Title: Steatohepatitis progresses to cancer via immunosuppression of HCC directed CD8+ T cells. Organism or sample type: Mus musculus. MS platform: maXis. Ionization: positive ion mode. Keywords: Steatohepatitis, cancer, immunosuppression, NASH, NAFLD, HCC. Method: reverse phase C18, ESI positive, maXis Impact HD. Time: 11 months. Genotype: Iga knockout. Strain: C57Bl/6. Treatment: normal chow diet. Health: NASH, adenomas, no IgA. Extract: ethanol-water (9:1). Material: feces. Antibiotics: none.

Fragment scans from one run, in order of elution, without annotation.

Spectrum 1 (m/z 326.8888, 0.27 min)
112.8974 18; 120.0123 18; 122.9272 31; 148.0037 100; 149.0097 17; 149.9927 70; 178.0079 39; 191.9867 31;
201.9366 35; 203.0553 84; 233.0644 18; 243.0913 17; 258.9030 25; 325.0092 17

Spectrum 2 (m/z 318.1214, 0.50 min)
86.0960 12; 112.9911 5; 132.0861 5; 132.1036 9; 136.0746 20; 137.0454 100; 148.9886 5; 156.9815 5;
159.0283 8; 165.0548 17; 182.0801 65; 260.1604 6; 316.1344 16; 316.1839 8

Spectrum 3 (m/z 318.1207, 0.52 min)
86.0961 5; 119.0424 5; 123.0432 8; 132.1029 14; 136.0745 22; 137.0447 100; 137.0812 4; 165.0547 12;
166.0902 5; 171.1115 5; 172.0956 4; 182.0819 46; 244.0149 4; 316.1389 11

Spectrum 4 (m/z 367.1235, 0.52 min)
132.1075 11; 137.0443 11; 144.0780 7; 153.0382 8; 159.0274 100; 160.0311 6; 174.9695 6; 174.9942 8;
186.0766 7; 193.0027 7; 231.0840 22; 265.0600 7; 283.0628 7; 365.0974 9

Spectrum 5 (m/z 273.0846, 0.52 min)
112.0533 5; 127.0433 5; 135.1008 7; 137.0445 100; 138.0480 8; 170.0249 9; 194.0814 5; 200.1441 5;
203.0341 6; 228.0898 7; 231.0820 12; 232.9729 5; 238.0674 5; 258.1306 6

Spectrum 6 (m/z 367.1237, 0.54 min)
86.0974 11; 140.9886 8; 156.9816 10; 159.0269 100; 160.0313 10; 182.0805 9; 193.0005 10; 209.0343 12;
231.0828 17; 233.1161 9; 324.9820 10; 337.2245 8; 365.0715 11; 365.1084 17

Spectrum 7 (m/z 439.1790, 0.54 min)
86.0936 7; 130.0492 4; 132.1023 67; 133.1027 9; 228.0743 5; 231.0846 100; 232.0891 15; 337.1994 6

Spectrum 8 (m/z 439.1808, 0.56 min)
86.0951 9; 127.0385 3; 132.1017 51; 133.1027 5; 182.0765 3; 212.0972 3; 231.0835 100; 232.0891 13;
259.0911 3; 262.1292 4; 321.1161 4; 352.0392 3; 355.1898 3; 381.0372 4

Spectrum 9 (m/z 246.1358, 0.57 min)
86.0945 45; 113.0330 100; 114.0379 13; 131.0619 11; 132.0669 9; 132.0994 12; 182.1206 9; 187.0806 8;
200.1266 20; 201.1320 16; 204.9792 18; 218.1420 11; 227.1039 10; 246.1355 39

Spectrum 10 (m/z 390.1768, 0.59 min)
119.0460 4; 123.0416 14; 132.0999 9; 136.0759 55; 136.9247 3; 137.0860 4; 147.0444 5; 149.0235 4;
165.0550 43; 182.0825 100; 183.0846 12; 184.0591 3; 270.1027 4; 312.1066 3

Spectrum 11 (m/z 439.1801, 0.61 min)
86.0947 13; 113.0323 4; 132.1017 66; 133.1041 3; 228.1382 3; 231.0448 3; 231.0852 100; 232.0875 11;
250.0943 6

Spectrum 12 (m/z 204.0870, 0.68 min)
84.0430 35; 126.0511 61; 138.0560 35; 144.0672 57; 158.1046 25; 158.1288 31; 168.0504 31; 168.0683 26;
169.0581 24; 170.0830 21; 174.9828 31; 186.0767 80; 189.0748 21; 204.0907 100

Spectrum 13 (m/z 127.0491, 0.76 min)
81.0293 4; 83.0454 4; 84.0427 4; 84.9588 34; 98.9858 8; 100.0606 4; 103.0035 3; 104.9725 4;
109.0466 3; 110.0200 11; 117.0104 4; 127.0485 100

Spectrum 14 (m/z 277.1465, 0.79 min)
86.0936 39; 132.1015 56; 133.0322 15; 138.0560 16; 160.0632 12; 161.0694 17; 168.0705 12; 187.0244 15;
212.1268 18; 230.1402 100; 231.1464 13; 248.1465 22; 258.1377 58; 277.1455 15

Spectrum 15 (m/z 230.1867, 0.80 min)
81.0322 10; 88.0385 6; 99.0413 5; 100.0737 7; 113.0346 11; 117.0273 5; 120.9937 4; 142.0870 6;
152.0757 4; 153.0633 5; 158.9358 4; 181.0981 5; 192.9036 5; 230.1882 100

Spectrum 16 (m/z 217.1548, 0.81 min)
84.0786 17; 85.0270 18; 90.0728 13; 117.0570 13; 124.0383 16; 129.1084 16; 150.9677 18; 155.9808 21;
157.0495 15; 171.0928 13; 173.9857 24; 184.0792 15; 201.1243 17; 217.1561 100

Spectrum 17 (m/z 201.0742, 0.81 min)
86.0976 11; 98.9788 8; 112.0752 7; 116.0715 6; 122.0970 6; 138.0634 10; 156.1400 7; 157.0723 10;
163.0361 9; 172.1091 11; 173.9836 12; 182.0434 7; 183.0853 8; 201.0744 100

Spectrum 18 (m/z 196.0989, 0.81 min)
83.0466 12; 84.0417 12; 96.0442 20; 101.0579 14; 115.0370 13; 126.0227 14; 133.0492 64; 150.0778 11;
150.9695 10; 155.9740 72; 159.0205 8; 173.9868 18; 180.0822 9; 196.0994 100

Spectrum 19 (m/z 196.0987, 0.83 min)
96.0381 5; 101.0561 11; 126.0226 8; 128.9543 5; 130.0433 7; 130.9980 5; 133.0493 31; 150.9681 7;
151.0405 6; 155.9723 26; 171.9907 7; 173.9869 30; 179.0857 7; 196.0991 100

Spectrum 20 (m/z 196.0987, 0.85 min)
96.0412 15; 101.0583 7; 111.9720 4; 116.1045 6; 132.9637 6; 133.0485 47; 150.9678 7; 155.9767 16;
171.9903 4; 173.9850 36; 175.1073 3; 178.0571 7; 191.0753 4; 196.0968 100

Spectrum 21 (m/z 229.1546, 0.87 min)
86.0950 30; 100.0390 38; 113.0318 77; 117.0574 100; 143.9909 42; 153.0261 35; 162.9927 34; 167.0581 33;
179.0903 41; 182.1156 40; 193.1089 29; 196.0621 26; 210.0465 35; 211.1271 34

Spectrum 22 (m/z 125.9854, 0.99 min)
79.0342 7; 81.0301 6; 84.9579 100; 108.0446 7; 120.9855 9

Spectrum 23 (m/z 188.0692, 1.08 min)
84.0610 10; 86.0951 85; 91.0700 12; 116.9891 12; 118.0845 10; 128.0678 13; 142.1260 27; 144.9583 12;
153.0640 14; 169.0913 16; 170.9877 12; 171.1133 11; 175.1237 10; 188.0661 100

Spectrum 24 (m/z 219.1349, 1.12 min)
98.9731 20; 132.0992 34; 133.1039 16; 164.0891 12; 173.1136 15; 173.1427 14; 174.1312 13; 177.0166 13;
183.1022 15; 195.0277 23; 202.0539 16; 204.0667 12; 205.1239 13; 219.1349 100

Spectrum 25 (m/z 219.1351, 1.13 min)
84.0787 15; 98.9702 13; 111.0493 11; 129.1000 9; 132.0990 100; 133.1082 10; 145.0510 19; 156.0978 10;
173.1266 30; 175.1081 9; 177.0057 15; 197.9655 10; 211.0201 17; 219.1354 74

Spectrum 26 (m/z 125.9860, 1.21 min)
84.0414 25; 84.9570 100; 102.9636 9; 108.0448 7; 109.0257 11; 125.9841 14

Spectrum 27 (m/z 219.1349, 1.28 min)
98.9720 24; 129.1065 11; 131.0004 20; 132.1019 26; 150.9738 19; 158.0129 10; 158.9975 9; 173.1247 21;
175.0826 9; 177.0133 9; 195.0143 9; 200.1317 9; 201.1274 35; 219.1351 100

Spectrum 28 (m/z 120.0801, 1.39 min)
103.0525 21; 118.0680 10; 120.0804 100

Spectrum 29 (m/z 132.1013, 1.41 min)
84.9552 8; 86.0947 77; 94.9886 9; 99.0204 12; 102.9665 7; 116.0236 6; 121.0285 9; 132.1006 100

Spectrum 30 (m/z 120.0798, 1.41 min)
116.9837 10; 120.0806 100

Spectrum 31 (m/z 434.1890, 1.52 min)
137.0455 11; 138.0487 4; 146.0256 3; 169.0996 7; 201.0695 9; 257.1964 4; 272.1453 3; 289.1709 3;
323.1576 5; 374.1725 3; 392.1802 4; 432.2006 2; 432.2561 3; 434.1905 100

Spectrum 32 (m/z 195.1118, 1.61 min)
84.0793 4; 86.0929 4; 93.9974 5; 96.0404 4; 115.0195 4; 120.0438 7; 133.0220 4; 134.9928 5;
135.0443 19; 136.9740 4; 155.9715 12; 173.9822 11; 175.1006 4; 195.1117 100

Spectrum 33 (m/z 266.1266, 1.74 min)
84.0429 16; 84.0805 14; 86.0924 32; 116.0684 12; 129.1007 27; 150.0773 100; 151.0617 16; 157.1387 18;
165.0613 13; 175.1191 23; 187.1138 13; 201.1049 13; 206.1175 11; 264.1448 14

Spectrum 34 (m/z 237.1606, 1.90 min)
84.0788 2; 120.0802 7; 121.0643 6; 136.0801 2; 143.1149 1; 149.0598 13; 166.0850 6; 220.1342 36;
221.0965 1; 221.1360 5; 237.1610 100

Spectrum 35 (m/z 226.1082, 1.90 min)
86.0951 8; 98.9734 10; 120.0831 6; 126.0538 12; 127.0862 5; 164.0823 7; 186.0939 5; 194.0361 5;
202.0173 6; 202.0820 5; 204.0126 6; 217.1295 5; 223.1574 5; 226.1096 100

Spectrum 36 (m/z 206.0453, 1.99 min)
130.0618 5; 132.0408 5; 142.0637 5; 146.0592 13; 159.0896 4; 160.0389 18; 176.1247 6; 178.0509 67;
179.0573 7; 185.1280 4; 188.0345 5; 188.0703 17; 189.0737 4; 206.0459 100

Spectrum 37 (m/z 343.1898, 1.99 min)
86.0945 15; 116.0673 10; 130.0630 13; 136.0748 13; 155.0833 10; 175.1220 11; 284.1401 32; 285.1402 12;
326.1568 16; 341.1250 12; 341.1612 13; 341.2070 11; 341.6651 10; 343.1896 100

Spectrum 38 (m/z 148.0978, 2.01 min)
85.0422 2; 98.0320 5; 98.0677 4; 113.0062 4; 113.0288 3; 113.0563 35; 115.0254 4; 124.9768 3;
125.1021 3; 126.0665 3; 126.0938 3; 140.0818 35; 146.0440 3; 148.0983 100

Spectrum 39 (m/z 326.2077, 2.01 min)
86.0946 23; 120.0798 100; 134.0599 21; 159.0774 26; 166.0876 41; 211.1432 26; 213.1262 71; 214.1250 18;
240.1316 20; 253.1192 51; 315.1953 19; 324.1615 38; 324.1901 26; 326.2101 72

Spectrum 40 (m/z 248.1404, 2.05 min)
84.0781 4; 86.0941 10; 100.0752 4; 116.0660 4; 132.1004 3; 138.0995 4; 156.0783 6; 184.0773 3;
204.0715 5; 204.1521 4; 231.1096 4; 233.0869 4; 241.1204 5; 248.1407 100

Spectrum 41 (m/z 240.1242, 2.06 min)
86.0946 7; 129.1084 5; 140.0697 10; 165.0699 6; 193.0548 6; 195.1088 7; 214.1350 6; 216.1392 7;
216.1645 10; 221.0351 6; 222.0701 5; 223.0605 6; 238.1641 6; 240.1244 100

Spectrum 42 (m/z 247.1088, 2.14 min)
86.0845 11; 120.0843 13; 128.0636 15; 145.1035 11; 155.0462 13; 156.0786 31; 183.1155 12; 184.0737 18;
201.1004 21; 202.0847 15; 212.0726 23; 228.1477 23; 240.1301 18; 247.1098 100

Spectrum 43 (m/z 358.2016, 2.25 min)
86.0944 49; 116.0687 65; 120.0799 38; 129.0997 47; 132.1007 73; 136.0738 78; 155.0808 45; 183.1141 52;
200.1388 56; 227.1125 56; 329.6784 42; 356.1721 72; 356.2216 70; 358.1987 100

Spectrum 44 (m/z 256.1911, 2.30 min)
84.0798 9; 86.0987 6; 112.0750 13; 126.0570 5; 130.0826 9; 132.0771 7; 140.0708 5; 147.1116 6;
185.1030 5; 191.1102 7; 236.1105 7; 238.1773 7; 240.1596 6; 256.1927 100

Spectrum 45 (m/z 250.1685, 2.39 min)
107.0475 100; 108.0528 17; 112.1135 16; 118.0658 13; 121.0637 11; 129.1380 14; 144.9843 7; 149.0616 10;
149.1029 9; 150.1036 8; 176.1431 19; 206.1141 20; 234.0603 12; 250.1710 62

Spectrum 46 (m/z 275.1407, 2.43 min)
129.1041 13; 136.0757 17; 168.0696 12; 182.0810 12; 182.1173 12; 182.1574 16; 201.1496 11; 211.0642 13;
220.0595 12; 241.8040 12; 262.1493 11; 273.1248 19; 273.1796 34; 275.1413 100

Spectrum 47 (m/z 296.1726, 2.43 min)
84.0797 13; 86.0946 24; 120.0697 14; 126.0638 12; 132.1006 12; 139.0745 18; 140.0878 14; 166.0479 12;
175.1228 15; 182.1294 22; 183.1109 20; 193.0509 12; 226.1516 12; 296.1728 100

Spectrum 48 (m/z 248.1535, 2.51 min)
112.1126 7; 119.0485 5; 129.1386 2; 154.0812 2; 155.1188 15; 163.0401 4; 218.1359 3; 225.0915 50;
226.0929 9; 227.1456 9; 229.2039 20; 230.2031 4; 240.1397 4; 248.1521 100

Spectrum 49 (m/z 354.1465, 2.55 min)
86.0954 64; 120.0785 31; 130.0660 58; 152.0717 42; 163.0826 31; 205.0893 29; 281.1268 50; 309.1407 31;
310.1588 33; 311.1886 31; 352.1444 40; 352.1739 30; 352.2078 50; 354.1418 100

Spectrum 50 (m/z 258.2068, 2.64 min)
86.0943 1; 98.0498 1; 121.0663 1; 123.1154 1; 139.1113 1; 210.1182 1; 212.1008 1; 222.1886 6;
223.1910 1; 240.1973 21; 241.1981 4; 242.2016 1; 243.0880 1; 258.2075 100

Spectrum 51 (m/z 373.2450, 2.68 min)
86.0950 100; 120.0778 31; 129.1027 29; 188.0706 32; 197.1289 33; 223.0285 41; 241.0392 40; 242.1492 79;
243.1388 57; 245.1316 39; 287.1211 29; 356.2284 37; 371.1708 61; 371.2012 58

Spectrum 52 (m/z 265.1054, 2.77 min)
97.0679 7; 120.0772 14; 120.9773 7; 127.1130 7; 131.0916 9; 133.1024 7; 149.0560 9; 169.0980 7;
173.1111 7; 194.1161 12; 232.1450 7; 234.1078 8; 248.0939 10; 265.1061 100

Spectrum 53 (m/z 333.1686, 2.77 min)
86.0938 36; 110.0687 13; 120.0820 13; 128.1086 13; 132.1002 15; 172.0345 17; 201.1200 27; 209.0922 13;
259.1196 57; 291.1444 100; 293.1593 16; 302.1263 35; 313.1988 13; 333.1665 83

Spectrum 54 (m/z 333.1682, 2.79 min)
86.0935 30; 129.1036 15; 162.0560 13; 173.1297 18; 213.0530 14; 257.0994 13; 259.1194 26; 269.1012 14;
270.1130 13; 291.1436 44; 300.2176 13; 302.1209 15; 331.1665 17; 333.1694 100

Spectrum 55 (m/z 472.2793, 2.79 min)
86.0938 17; 129.1059 10; 133.0612 9; 136.0753 11; 206.1208 22; 235.1466 10; 236.1314 13; 249.1038 9;
251.1032 10; 418.1378 8; 469.7766 8; 470.2034 15; 470.2767 8; 472.2792 100

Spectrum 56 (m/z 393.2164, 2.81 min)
86.0931 65; 120.0794 73; 166.0851 53; 167.0700 30; 188.0773 32; 199.1432 60; 201.1062 36; 223.1115 32;
229.1121 44; 301.1056 38; 353.1761 44; 391.0967 32; 391.1906 34; 393.2174 100

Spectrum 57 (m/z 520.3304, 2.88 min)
86.0954 62; 89.0586 39; 110.0693 42; 129.1003 77; 133.0625 44; 186.1229 55; 285.1978 41; 472.2371 52;
502.2409 41; 503.3105 53; 517.3176 44; 518.2193 68; 518.7632 48; 520.3348 100

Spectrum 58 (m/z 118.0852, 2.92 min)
100.1091 13; 113.9539 5; 118.0852 100

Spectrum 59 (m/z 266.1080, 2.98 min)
120.0772 8; 134.0540 7; 145.0490 7; 182.0502 70; 194.1207 11; 207.0495 8; 242.1061 7; 242.1298 6;
242.7602 6; 248.0978 11; 249.0861 7; 249.1109 27; 264.1986 8; 266.1089 100

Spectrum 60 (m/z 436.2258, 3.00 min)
86.0935 11; 120.0779 18; 129.1030 9; 145.0292 11; 249.1183 8; 265.0868 10; 291.0674 11; 348.1248 24;
349.1195 8; 419.1984 11; 434.1499 14; 434.1974 11; 434.2712 10; 436.2253 100

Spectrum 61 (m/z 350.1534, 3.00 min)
84.0855 21; 120.0817 100; 130.0651 86; 136.0712 24; 171.1500 19; 191.1184 24; 205.0983 47; 275.1274 21;
331.0844 20; 331.1284 26; 348.1031 26; 348.1370 25; 348.1944 39; 350.1568 22

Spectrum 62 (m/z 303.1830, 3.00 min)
113.0570 61; 117.0688 49; 127.9780 47; 138.0629 57; 144.0370 48; 153.0564 75; 164.0737 47; 204.1381 100;
205.1405 88; 250.1122 48; 282.1714 48; 284.1621 57; 287.1451 61; 303.1833 52

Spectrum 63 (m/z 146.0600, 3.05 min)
104.9934 5; 118.0646 76; 119.0649 3; 133.9561 3; 146.0614 100

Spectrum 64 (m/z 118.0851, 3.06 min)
89.0397 10; 107.0219 11; 118.0848 100

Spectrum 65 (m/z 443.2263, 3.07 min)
86.0917 11; 120.0689 8; 129.0987 9; 131.1275 9; 196.0976 12; 225.0899 11; 229.1577 11; 231.1672 9;
384.1808 14; 423.2023 8; 424.1913 8; 441.2156 14; 441.3069 10; 443.2264 100

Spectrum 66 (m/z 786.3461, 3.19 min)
136.0760 30; 146.0642 12; 205.0994 18; 245.0959 9; 273.1217 18; 290.1498 10; 306.1468 26; 314.1531 9;
582.2596 25; 588.2440 11; 606.2575 10; 783.3961 11; 784.3691 12; 786.3445 100

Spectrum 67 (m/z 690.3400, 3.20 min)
213.0921 17; 213.1223 100; 227.1776 17; 230.0954 22; 266.1089 15; 319.1436 14; 329.1161 20; 619.6613 14;
636.3102 14; 672.3163 17; 686.8889 19; 687.3333 15; 688.7659 13; 690.3309 71

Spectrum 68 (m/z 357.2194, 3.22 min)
86.0931 29; 110.0712 24; 120.0807 38; 123.1164 27; 144.0996 24; 166.0621 23; 199.1790 23; 202.1073 22;
216.1285 35; 227.1708 35; 245.0993 21; 250.1572 42; 263.2360 23; 357.2164 100

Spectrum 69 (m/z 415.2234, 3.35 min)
107.0466 4; 137.0587 28; 201.0844 4; 220.1320 40; 221.1339 6; 237.1627 28; 249.1646 3; 250.1460 31;
251.1487 5; 267.1727 30; 268.1733 4; 285.1106 5; 413.3039 5; 415.2249 100

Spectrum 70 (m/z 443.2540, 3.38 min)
86.0949 28; 121.0833 11; 129.0998 21; 130.1250 17; 171.0729 13; 191.0831 13; 206.1161 46; 245.1867 12;
277.1907 19; 295.2039 23; 321.1949 12; 441.1637 19; 441.2224 16; 443.2552 100

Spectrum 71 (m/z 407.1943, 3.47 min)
110.0694 7; 121.0988 6; 153.0537 7; 175.0771 14; 193.0818 11; 217.0982 6; 235.0992 6; 285.1387 7;
286.1867 6; 336.2390 6; 357.1968 7; 387.0800 6; 405.2301 6; 407.1978 100

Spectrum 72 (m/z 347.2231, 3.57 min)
130.0641 57; 137.0624 52; 147.1146 47; 183.1275 47; 205.0963 68; 228.0606 47; 242.0746 48; 258.1371 54;
299.1041 56; 311.2005 62; 328.1712 46; 345.1795 100; 345.2141 100; 347.2255 98

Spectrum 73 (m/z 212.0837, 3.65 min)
116.0607 10; 125.9910 9; 148.0745 10; 149.0593 8; 165.1575 26; 170.8911 14; 175.0337 10; 187.0067 14;
188.1504 16; 189.0708 10; 192.0726 10; 203.0625 9; 204.0325 10; 212.0835 100

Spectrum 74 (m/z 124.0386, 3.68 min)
78.0315 4; 84.0821 4; 99.9496 5; 124.0385 100

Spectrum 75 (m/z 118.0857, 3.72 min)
101.0590 19; 118.0850 100

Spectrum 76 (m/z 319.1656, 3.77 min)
134.0566 16; 135.0674 19; 148.0758 100; 149.0796 18; 166.0871 97; 176.0679 17; 194.0815 93; 195.0806 23;
273.1655 20; 291.1697 21; 301.1566 79; 302.1593 13; 317.1503 14; 319.1619 59

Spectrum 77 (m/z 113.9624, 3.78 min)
90.9445 9; 105.0691 12; 113.9627 100

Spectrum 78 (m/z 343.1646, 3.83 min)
91.0411 6; 161.1316 7; 163.0760 14; 179.0294 9; 192.1002 7; 263.1314 7; 270.1121 9; 280.1644 9;
295.0360 7; 324.2111 10; 325.2121 9; 341.1273 9; 341.1897 11; 343.1675 100

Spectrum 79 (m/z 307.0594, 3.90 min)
86.0964 55; 119.0444 48; 121.1007 52; 126.0916 100; 129.1026 50; 145.1053 69; 172.0841 53; 182.0582 56;
182.0945 52; 194.0257 48; 273.1587 50; 283.1587 55; 290.2105 73; 291.1891 56

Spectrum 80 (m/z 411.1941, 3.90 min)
119.0468 13; 145.0290 32; 147.0442 28; 149.0626 9; 177.0550 100; 178.0584 26; 235.1437 52; 265.1567 37;
276.2115 10; 317.1205 9; 365.1350 8; 409.2168 21; 409.2955 14; 411.1957 59

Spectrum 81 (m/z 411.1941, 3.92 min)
147.0465 31; 161.0717 15; 177.0545 100; 178.0607 18; 235.1394 16; 252.1340 16; 265.1585 19; 375.2692 21;
376.2690 13; 378.1844 13; 393.2810 16; 409.2161 29; 409.2691 15; 411.1965 54

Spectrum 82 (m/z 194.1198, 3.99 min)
109.0743 11; 126.0286 12; 135.0472 17; 147.0472 13; 149.0081 10; 149.1330 12; 151.1133 11; 155.0123 9;
161.0939 11; 182.0676 13; 184.0932 12; 189.0326 13; 192.0271 14; 194.1211 100

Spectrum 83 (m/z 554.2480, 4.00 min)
120.0815 25; 166.0900 17; 215.1458 14; 242.1413 12; 369.2404 13; 420.1843 14; 426.2041 15; 441.1936 16;
500.2091 12; 551.2420 17; 551.3351 14; 552.2201 18; 552.3713 14; 554.2459 100

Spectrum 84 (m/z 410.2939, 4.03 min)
96.0440 9; 147.1085 8; 171.1122 10; 173.0953 9; 273.1812 9; 346.1389 11; 354.2004 9; 354.2614 15;
374.0378 10; 377.2852 10; 393.2805 9; 395.2925 12; 408.2924 10; 410.2906 100

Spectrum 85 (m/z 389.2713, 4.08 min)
93.0672 61; 104.0667 73; 125.0971 90; 179.1090 63; 203.0986 67; 211.1191 70; 211.1515 69; 311.2185 74;
353.2469 66; 354.1703 64; 371.2733 76; 373.2828 64; 387.0581 64; 387.1820 100

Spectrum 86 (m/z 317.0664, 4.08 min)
121.0179 12; 145.0263 19; 197.0484 15; 274.0203 12; 274.0520 46; 275.0469 14; 281.1360 15; 297.0424 15;
302.0403 67; 303.0433 18; 303.2115 12; 315.0502 47; 315.0862 34; 317.0706 100

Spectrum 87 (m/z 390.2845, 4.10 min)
86.0553 12; 104.0719 52; 121.0918 13; 124.1152 13; 158.0996 13; 227.1802 12; 234.0903 12; 243.0211 12;
302.1441 16; 371.2461 21; 375.2143 13; 388.2089 15; 388.2552 12; 390.2869 100

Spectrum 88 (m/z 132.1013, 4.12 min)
86.0941 91; 113.9613 4; 120.0249 10; 122.9741 6; 132.1008 100

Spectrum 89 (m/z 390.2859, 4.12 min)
91.0512 22; 104.0694 52; 116.0689 19; 117.0723 16; 149.0251 16; 194.0529 14; 253.1660 14; 276.1797 28;
318.2549 14; 353.2370 40; 371.2607 36; 375.2342 16; 387.2397 16; 390.2854 100

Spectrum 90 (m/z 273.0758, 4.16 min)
111.1084 4; 123.0437 19; 151.0359 8; 153.0201 5; 159.0853 6; 179.0327 22; 225.0525 4; 227.0736 6;
229.1654 5; 230.1212 4; 239.1672 5; 255.0609 7; 256.0675 4; 273.0772 100

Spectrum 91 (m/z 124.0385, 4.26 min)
80.0475 4; 84.9562 2; 96.0416 4; 112.0341 2; 124.0387 100
